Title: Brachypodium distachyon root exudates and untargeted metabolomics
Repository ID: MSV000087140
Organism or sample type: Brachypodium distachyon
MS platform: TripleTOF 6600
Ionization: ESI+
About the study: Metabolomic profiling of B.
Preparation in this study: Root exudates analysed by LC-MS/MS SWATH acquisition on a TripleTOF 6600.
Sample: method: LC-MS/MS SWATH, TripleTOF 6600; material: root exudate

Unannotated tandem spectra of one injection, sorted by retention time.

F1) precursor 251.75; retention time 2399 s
251.98[155]
249.97[124]
234.01[349]
220.03[167]
219.03[139]
218.03[686]
197.06[54]
196.06[1000]
178.94[144]
176.00[43]
174.91[124]
174.01[226]
172.91[420]
170.91[900]
168.91[745]
159.99[44]
157.89[105]
155.89[324]
153.89[497]
152.03[43]
136.93[71]
134.95[958]
132.96[45]
132.94[68]
130.96[84]
125.00[74]
122.92[49]
121.91[128]
120.92[119]
119.92[286]
114.09[75]
104.93[38]
100.07[124]
90.90[47]
79.02[101]
62.02[38]

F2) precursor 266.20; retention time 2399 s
253.98[109]
251.98[311]
249.98[327]
198.06[40]
197.06[47]
196.97[207]
196.06[1000]
195.94[114]
191.94[63]
182.98[126]
181.98[87]
181.95[119]
180.98[553]
178.94[35]
167.95[35]
165.96[142]
152.04[47]
145.95[51]
136.95[57]
134.95[217]
133.95[298]
119.02[105]
118.94[88]
118.92[251]
118.02[100]
117.02[596]
115.94[38]
114.09[53]
103.99[36]
102.00[178]
101.95[53]
100.91[52]
100.08[161]
79.02[77]
62.02[35]
61.01[69]

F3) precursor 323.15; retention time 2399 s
296.04[24]
257.98[24]
255.97[28]
253.97[203]
252.98[38]
251.98[490]
250.98[32]
249.98[386]
244.97[23]
241.99[23]
234.01[127]
232.92[81]
230.92[192]
228.92[40]
221.94[27]
218.03[96]
198.06[34]
197.06[70]
196.06[1000]
191.94[30]
179.96[52]
178.94[34]
174.91[26]
172.91[91]
170.91[155]
168.91[51]
163.98[94]
154.94[34]
152.94[82]
150.95[64]
148.96[25]
134.94[56]
114.09[69]
100.07[87]
98.98[92]
61.01[43]

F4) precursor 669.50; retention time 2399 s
642.08[35]
640.08[50]
624.11[51]
610.13[24]
609.14[22]
608.13[66]
453.04[21]
451.03[24]
449.03[88]
448.04[30]
447.03[185]
446.03[35]
445.03[208]
444.02[32]
443.03[21]
429.06[131]
415.08[59]
414.08[63]
414.03[20]
413.08[238]
402.09[34]
393.11[21]
392.11[27]
391.11[174]
329.99[27]
327.99[34]
296.04[43]
253.97[31]
251.98[77]
249.98[86]
236.01[23]
234.01[210]
218.04[123]
198.06[44]
197.06[63]
196.06[1000]
